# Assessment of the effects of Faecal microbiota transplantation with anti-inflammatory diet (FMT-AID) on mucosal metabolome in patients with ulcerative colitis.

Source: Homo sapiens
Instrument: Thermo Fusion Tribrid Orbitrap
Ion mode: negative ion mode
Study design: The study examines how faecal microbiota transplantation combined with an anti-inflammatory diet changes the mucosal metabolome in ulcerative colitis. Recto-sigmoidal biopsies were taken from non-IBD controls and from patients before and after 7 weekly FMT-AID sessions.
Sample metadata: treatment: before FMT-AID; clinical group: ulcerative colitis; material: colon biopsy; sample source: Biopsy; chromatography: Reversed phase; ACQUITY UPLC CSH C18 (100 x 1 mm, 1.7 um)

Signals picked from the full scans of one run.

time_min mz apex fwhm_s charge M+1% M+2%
4.19 344.0278 1.0e4 20 - - -
4.19 344.0523 1.0e4 14 - - -
4.19 172.0615 7.7e3 11 - - -
4.19 177.9569 7.6e3 11 - - -
4.19 115.0206 7.3e3 18 - - -
4.19 369.8611 7.1e3 14 - - -
4.22 366.0222 1.1e5 59 1 13 -
4.22 115.0399 7.1e4 450 - - -
4.22 91.0050 4.4e4 21 - - -
4.22 146.9232 3.0e4 46 - - -
4.22 353.8961 2.0e4 20 - - -
4.22 347.0400 1.7e4 66 - - -
4.22 291.8838 1.1e4 18 - - -
4.22 477.5660 1.0e4 12 - - -
4.22 163.9413 9.4e3 16 - - -
4.22 102.9334 9.2e3 14 - - -
4.22 328.9039 8.8e3 12 - - -
4.22 232.9148 8.3e3 16 - - -
4.22 112.0038 7.8e3 59 - - -
4.22 243.1352 6.7e3 16 - - -
4.25 310.9312 5.4e4 20 - - -
4.25 181.0367 4.6e4 11 - - -
4.25 331.1625 4.4e4 18 - - -
4.25 412.0278 3.9e4 48 - - -
4.25 256.9553 2.9e4 66 - - -
4.25 399.2000 2.7e4 12 - - -
4.25 378.9185 2.1e4 16 - - -
4.25 427.9928 2.0e4 43 - - -
4.25 361.1731 1.9e4 20 - - -
4.25 372.9015 1.6e4 14 - - -
4.25 289.8855 1.4e4 96 - - -
4.25 325.8623 1.3e4 89 - - -
4.25 228.9603 1.2e4 101 - - -
4.25 188.0564 1.1e4 20 - - -
4.25 440.8890 1.1e4 14 - - -
4.25 465.5600 1.0e4 20 - - -
4.25 376.0864 9.0e3 57 - - -
4.28 486.2208 6.9e4 16 1 20 -
4.28 433.1230 4.6e4 9 - - -
4.28 340.1516 2.6e4 16 - - -
4.28 434.0098 1.8e4 45 - - -
4.28 265.1196 1.5e4 14 - - -
4.28 508.2025 8.6e3 9 - - -
4.31 279.0988 6.1e4 9 - - -
4.31 354.1057 4.3e4 16 - - -
4.31 696.2601 1.6e4 9 - - -
4.31 418.0971 1.6e4 39 - - -
4.31 299.0540 1.5e4 55 - - -
4.31 242.1763 1.1e4 201 - - -
4.31 479.1898 1.1e4 13 - - -
4.31 159.1026 8.4e3 25 - - -
4.34 312.0025 4.5e4 13 - - -
4.34 197.0585 4.1e4 55 - - -
4.34 261.0552 4.1e4 9 - - -
4.34 205.0354 2.6e4 77 - - -
4.34 404.9823 2.4e4 13 - - -
4.34 238.9129 2.1e4 134 - - -
4.34 400.1114 2.0e4 27 - - -
4.34 299.0684 1.9e4 7 - - -
4.34 329.1832 1.8e4 16 - - -
4.34 753.2819 1.8e4 9 - - -
4.34 358.9768 1.6e4 13 - - -
4.34 187.0612 1.4e4 21 - - -
4.34 357.1781 1.3e4 21 - - -
4.34 423.9875 1.3e4 9 - - -
4.34 114.0559 1.0e4 427 - - -
4.37 245.1144 1.0e5 11 1 9 -
4.37 354.9998 9.9e4 13 1 13 -
4.37 362.0172 9.3e4 13 1 13 -
4.37 300.0467 7.9e4 11 - - -
4.37 431.0760 5.7e4 9 - - -
4.37 213.1245 5.7e4 16 - - -
4.37 351.0560 5.6e4 13 - - -
4.37 166.9985 5.2e4 48 - - -
4.37 445.1200 4.7e4 9 - - -
4.37 616.0915 4.4e4 18 - - -
4.37 310.0022 4.0e4 13 - - -
4.37 161.0818 3.9e4 11 - - -
4.37 446.1418 3.8e4 9 - - -
4.37 337.0445 3.7e4 57 - - -
4.37 542.0609 3.4e4 9 - - -
4.37 272.1254 3.4e4 7 - - -
4.37 246.9944 3.0e4 9 - - -
4.37 430.0045 2.6e4 13 - - -
4.37 368.0342 2.5e4 9 - - -
4.37 223.0725 2.4e4 7 - - -
4.37 138.9874 2.3e4 130 - - -
4.37 194.9058 2.2e4 71 - - -
4.37 249.0493 2.2e4 9 - - -
4.37 265.0045 2.1e4 9 - - -
4.37 413.1034 2.1e4 7 - - -
4.37 574.1303 2.1e4 14 - - -
4.37 318.0100 2.0e4 9 - - -
4.37 472.0781 1.7e4 7 - - -
4.37 471.2210 1.5e4 13 - - -
4.37 173.0091 1.4e4 41 - - -
4.37 175.0611 1.2e4 21 - - -
4.37 651.3115 1.1e4 9 - - -
4.37 353.0206 1.0e4 7 - - -
4.37 352.9842 9.8e3 9 - - -
4.37 216.0514 9.6e3 23 - - -
4.37 384.1892 9.5e3 9 - - -
4.37 123.9463 9.3e3 9 - - -
4.37 389.1681 9.2e3 9 - - -
4.37 103.9201 7.3e3 9 - - -
4.40 263.9971 6.3e4 9 - - -
4.40 360.0716 3.7e4 22 - - -
4.40 351.0053 3.1e4 9 - - -
4.40 220.0072 3.0e4 7 - - -
4.40 147.0450 2.5e4 11 - - -
4.40 158.0458 2.3e4 231 - - -
4.40 433.0713 2.3e4 7 - - -
4.40 161.0026 2.1e4 25 - - -
4.40 284.0658 1.9e4 7 - - -
4.40 278.0522 1.7e4 9 - - -
4.40 85.0293 1.6e4 27 - - -
4.40 499.0635 1.5e4 7 - - -
4.40 496.0554 1.4e4 9 - - -
4.40 316.1516 1.4e4 16 - - -
4.40 260.0598 1.3e4 7 - - -
4.40 309.0049 1.3e4 9 - - -
4.40 306.9989 1.3e4 11 - - -
4.40 355.1990 1.2e4 7 - - -
4.40 168.0301 9.2e3 48 - - -
4.40 127.0035 8.2e3 29 - - -
4.43 437.5826 1.1e5 9 2 31 -
4.43 190.0179 7.1e4 27 - - -
4.43 376.1186 4.8e4 7 - - -
4.43 217.1194 4.8e4 16 - - -
4.43 300.1819 3.9e4 9 - - -
4.43 414.1997 3.4e4 14 - - -
4.43 399.1511 2.3e4 7 - - -
4.43 314.1360 2.2e4 7 - - -
4.43 270.1461 2.0e4 11 - - -
4.43 313.9981 1.8e4 11 - - -
4.43 435.1259 1.6e4 7 - - -
4.43 346.0641 1.6e4 7 - - -
4.43 173.0455 9.8e3 45 - - -
4.43 344.1099 7.1e3 32 - - -
4.46 639.1188 8.0e4 7 - - -
4.46 91.0128 4.6e4 41 - - -
4.46 426.0690 4.6e4 14 2 31 -
4.46 445.5802 4.4e4 9 - - -
4.46 173.5389 4.3e4 7 - - -
4.46 418.1946 4.3e4 9 - - -
4.46 342.1058 4.0e4 9 - - -
4.46 359.0959 3.8e4 7 - - -
4.46 235.0725 2.9e4 7 - - -
4.46 680.2651 2.2e4 9 - - -
4.46 609.1081 2.1e4 7 - - -
4.46 422.9873 2.0e4 11 - - -
4.46 656.3265 2.0e4 11 - - -
4.46 655.1140 2.0e4 7 - - -
4.46 332.0770 1.8e4 7 - - -
4.46 376.9818 1.8e4 13 - - -
4.46 236.0930 1.7e4 7 - - -
4.46 628.3318 1.2e4 9 - - -
4.46 460.1076 1.2e4 48 - - -
4.46 374.1571 1.0e4 13 - - -
4.46 561.1688 9.9e3 9 - - -
4.49 253.0831 6.3e4 9 - - -
4.49 462.2208 4.0e4 14 - - -
4.49 345.0375 3.3e4 52 - - -
4.49 497.1021 1.7e4 13 - - -
4.49 244.1304 1.3e4 18 - - -
4.49 300.1566 1.1e4 9 - - -
4.52 405.0360 9.0e4 7 - - -
4.52 422.0262 5.0e4 7 - - -
4.52 633.0870 3.2e4 53 1 26 -
4.52 470.2259 3.0e4 9 - - -
4.52 327.0949 2.9e4 9 - - -
4.52 409.1368 2.6e4 9 - - -
4.52 112.0402 2.3e4 34 - - -
4.52 659.1474 2.1e4 11 - - -
4.52 236.9296 2.1e4 165 - - -
4.52 154.0145 1.9e4 347 - - -
4.52 141.0192 1.4e4 341 - - -
4.52 542.2583 1.3e4 11 - - -
4.52 344.0278 1.1e4 16 - - -
4.52 495.9804 9.2e3 27 - - -
4.55 402.1996 1.8e4 18 - - -
4.55 316.0398 1.4e4 50 - - -
4.55 196.9850 1.1e4 62 - - -
4.55 233.9469 1.1e4 144 - - -
4.55 294.1131 1.1e4 14 - - -
4.55 247.1124 1.0e4 11 - - -
4.55 302.1182 9.8e3 9 - - -
4.55 288.1567 9.1e3 11 - - -
4.58 287.0887 1.2e5 9 1 14 -
4.58 165.0418 7.9e4 9 - - -
4.58 91.0130 4.0e4 25 - - -
4.58 304.0788 3.7e4 9 - - -
4.58 241.0832 3.6e4 9 - - -
4.58 294.0846 3.5e4 7 - - -
4.58 277.0598 3.2e4 9 - - -
4.58 440.2880 2.4e4 11 - - -
4.58 414.2724 1.8e4 14 - - -
4.58 219.0776 1.6e4 9 - - -
4.58 320.0519 1.3e4 78 - - -
4.58 291.8838 1.2e4 156 - - -
4.58 284.1618 1.2e4 9 - - -
4.58 369.1782 1.1e4 9 - - -
4.58 248.0778 1.1e4 194 - - -
4.58 237.9078 7.1e3 20 - - -
4.58 403.8788 6.7e3 12 - - -
4.61 626.2433 3.0e4 9 - - -
4.61 301.1519 2.6e4 12 - - -
4.61 297.0842 1.9e4 7 - - -
4.61 281.0893 1.7e4 9 - - -
4.61 179.9362 1.6e4 149 - - -
4.61 174.9606 7.2e3 27 - - -
4.64 293.1145 2.4e4 9 - - -
4.64 369.1305 2.3e4 7 - - -
4.64 365.8838 2.1e4 55 - - -
4.64 262.0393 1.6e4 12 - - -
4.64 388.1729 1.4e4 14 - - -
4.64 283.9028 1.2e4 146 - - -
4.64 89.0338 1.1e4 12 - - -
4.64 327.1677 9.8e3 21 - - -
4.64 208.9339 8.9e3 43 - - -
4.64 126.0559 8.7e3 11 - - -
4.64 437.8486 8.5e3 43 - - -
4.64 240.9029 7.7e3 25 - - -
4.64 423.2366 7.2e3 7 - - -
4.64 205.9327 6.9e3 9 - - -
4.67 447.1921 4.1e4 7 - - -
4.67 326.1248 3.3e4 11 - - -
4.67 673.0797 3.2e4 46 1 30 -
4.67 489.2316 2.8e4 7 - - -
4.67 416.0616 2.0e4 70 - - -
4.67 752.3590 1.9e4 9 - - -
4.67 244.0286 1.5e4 16 - - -
4.67 353.1831 1.4e4 9 - - -
4.67 269.1120 1.3e4 12 - - -
4.67 324.1091 1.2e4 12 - - -
4.67 241.8827 9.9e3 52 - - -
4.67 336.8907 8.6e3 14 - - -
4.67 331.1626 8.3e3 18 - - -
4.67 72.3441 6.4e3 11 - - -
4.70 201.1245 8.6e4 16 1 10 -
4.70 595.1424 7.8e4 11 1 25 -
4.70 299.0635 6.4e4 9 - - -
4.70 809.3807 5.7e4 11 1 37 -
4.70 448.1841 4.2e4 9 - - -
4.70 611.1369 3.4e4 16 1 29 -
4.70 275.9188 1.4e4 107 - - -
4.70 398.1684 1.2e4 11 - - -
4.70 258.1461 1.2e4 14 - - -
4.70 515.2473 1.2e4 9 - - -
4.70 113.0606 1.1e4 117 - - -
4.70 369.8611 9.7e3 158 - - -
4.70 403.1837 8.6e3 9 - - -
4.70 238.9969 6.5e3 14 - - -
4.72 303.0600 5.1e4 14 - - -
4.72 279.1352 1.8e4 12 - - -
4.72 590.1258 1.3e4 43 - - -
4.72 314.1723 1.2e4 9 - - -
4.72 371.0475 1.2e4 9 - - -
4.72 293.0757 1.1e4 7 - - -
4.72 360.1237 1.1e4 7 - - -
4.72 365.0304 1.1e4 9 - - -
4.72 302.1724 1.0e4 11 - - -
4.72 227.8944 8.9e3 48 - - -
4.72 204.9667 8.1e3 23 - - -
4.72 181.0506 7.9e3 12 - - -
4.72 359.8712 7.5e3 12 - - -
4.72 204.0336 7.5e3 18 - - -
4.75 187.1088 7.3e4 14 - - -
4.75 472.3142 2.9e4 11 - - -
4.75 331.0914 1.6e4 7 - - -
4.75 379.9950 1.5e4 9 - - -
4.75 352.8539 1.4e4 132 - - -
4.75 387.1888 1.3e4 18 - - -
4.75 255.0963 1.1e4 11 - - -
4.75 640.1028 1.0e4 18 - - -
4.75 232.9446 8.7e3 140 - - -
4.75 421.8837 8.0e3 43 - - -
4.78 388.0653 5.5e4 270 - - -
4.78 353.1468 3.0e4 9 - - -
4.78 249.0631 1.7e4 7 - - -
4.78 205.9359 1.7e4 128 - - -
4.78 398.2047 1.6e4 9 - - -
4.78 359.1938 1.5e4 7 - - -
4.78 197.9024 1.4e4 119 - - -
4.78 423.0020 1.0e4 53 - - -
4.78 156.0301 9.4e3 135 - - -
4.81 221.0932 5.5e4 9 - - -
4.81 449.5882 5.2e4 18 - - -
4.81 651.3001 4.4e4 7 - - -
4.81 245.0967 3.4e4 14 - - -
4.81 531.3151 3.3e4 11 - - -
4.81 214.0487 2.8e4 130 - - -
4.81 444.2468 1.8e4 7 - - -
4.81 653.1028 1.3e4 46 - - -
4.81 339.1200 1.3e4 12 - - -
4.81 231.1351 1.2e4 11 - - -
4.81 586.2848 1.1e4 9 - - -
4.81 272.1618 9.8e3 9 - - -
4.81 164.8954 7.0e3 20 - - -
4.84 376.0666 4.6e4 69 - - -
4.84 380.1466 2.8e4 12 - - -
4.84 300.1818 2.3e4 9 - - -
4.84 334.1411 1.9e4 9 - - -
4.84 374.1393 1.6e4 7 - - -
4.84 304.1516 9.7e3 11 - - -
4.87 454.2310 5.5e4 11 1 19 -
4.87 91.0129 4.7e4 21 - - -
4.87 513.3408 3.3e4 12 - - -
4.87 368.1692 2.5e4 7 - - -
4.87 156.0665 2.3e4 375 - - -
4.87 153.0192 2.1e4 80 - - -
4.87 281.1120 1.4e4 7 - - -
4.87 495.0866 1.3e4 11 - - -
4.87 169.0506 8.0e3 60 - - -
4.87 100.0038 7.1e3 37 - - -
4.87 118.0589 6.5e3 12 - - -
4.90 345.1781 8.3e4 11 1 13 -
4.90 277.1195 8.2e4 11 1 16 -
4.90 245.1144 5.1e4 11 - - -
4.90 387.0254 4.3e4 5 - - -
4.90 601.1418 3.5e4 9 - - -
4.90 404.0155 3.3e4 7 - - -
4.90 227.1038 2.0e4 9 - - -
4.90 345.1068 1.3e4 7 - - -
4.90 360.1778 1.0e4 7 - - -
4.90 163.9413 9.8e3 84 - - -
4.90 450.0802 6.6e3 16 - - -
4.93 530.2736 9.7e4 9 1 26 -
4.93 318.0289 6.0e4 9 - - -
4.93 464.2503 4.3e4 7 - - -
4.93 281.0992 3.8e4 7 - - -
4.93 254.0802 3.6e4 7 - - -
4.93 221.1031 3.5e4 7 - - -
4.93 473.2368 2.9e4 9 - - -
4.93 303.0811 2.5e4 7 - - -
4.93 359.1575 2.2e4 12 - - -
4.93 469.2418 1.9e4 11 - - -
4.93 302.1360 1.7e4 7 - - -
4.93 412.2203 1.2e4 7 - - -
4.93 416.0491 1.2e4 7 - - -
4.93 300.1567 1.2e4 14 - - -
4.93 598.2612 1.1e4 7 - - -
4.93 391.9005 9.2e3 156 - - -
4.96 348.0615 3.3e4 7 - - -
4.96 88.0402 3.3e4 9 - - -
4.96 708.3216 3.1e4 7 - - -
4.96 354.0784 3.0e4 7 - - -
4.96 194.0459 2.9e4 11 - - -
4.96 385.1731 2.8e4 7 - - -
4.96 773.3807 2.4e4 7 - - -
4.96 440.2629 1.8e4 9 - - -
4.96 352.1041 1.5e4 9 - - -
4.96 219.0776 1.4e4 9 - - -
4.96 160.9391 8.1e3 43 - - -
4.96 172.0615 8.0e3 37 - - -
4.96 198.0408 6.6e3 25 - - -
4.99 330.0768 5.5e4 11 - - -
4.99 549.0879 4.1e4 55 - - -
4.99 438.0746 3.8e4 44 2 35 -
4.99 244.1304 2.4e4 12 - - -
4.99 570.2897 1.9e4 7 - - -
4.99 477.5658 1.7e4 92 - - -
4.99 278.0672 1.3e4 9 - - -
4.99 241.8922 8.9e3 75 - - -
4.99 357.2510 8.5e3 11 - - -
4.99 165.0192 6.5e3 16 - - -
4.99 565.0480 6.2e3 23 - - -
5.02 387.2251 4.4e4 11 - - -
5.02 233.9309 3.2e4 172 - - -
5.02 332.1465 3.1e4 12 - - -
5.02 513.1953 3.0e4 9 - - -
5.02 186.0230 2.3e4 20 - - -
5.02 392.1465 2.0e4 16 - - -
5.02 275.8799 2.0e4 53 - - -
5.02 206.0459 1.9e4 12 - - -
5.02 342.1496 9.8e3 14 - - -
5.02 150.9826 9.3e3 39 - - -
5.02 190.8884 8.1e3 27 - - -
5.02 326.9036 7.8e3 36 - - -
5.02 135.9019 7.3e3 16 - - -
5.05 257.9138 3.1e4 158 - - -
5.05 310.1160 2.9e4 7 - - -
5.05 457.5857 2.7e4 37 - - -
5.05 307.8907 2.2e4 53 - - -
5.05 562.1197 2.2e4 11 - - -
5.05 184.0615 2.0e4 14 - - -
5.05 314.1724 1.5e4 7 - - -
5.05 309.1129 1.2e4 44 - - -
5.05 142.9289 9.3e3 108 - - -
5.05 95.0249 8.4e3 66 - - -
5.05 389.0686 8.3e3 149 - - -
5.05 173.1183 7.8e3 21 - - -
5.08 657.3220 2.5e4 7 - - -
5.08 371.1939 2.0e4 12 - - -
5.08 749.3821 1.8e4 7 - - -
5.08 424.2203 1.6e4 7 - - -
5.08 461.5940 8.8e3 12 - - -
5.08 156.8947 8.7e3 18 - - -
5.08 550.0915 8.6e3 32 - - -
5.08 162.9337 8.5e3 126 - - -
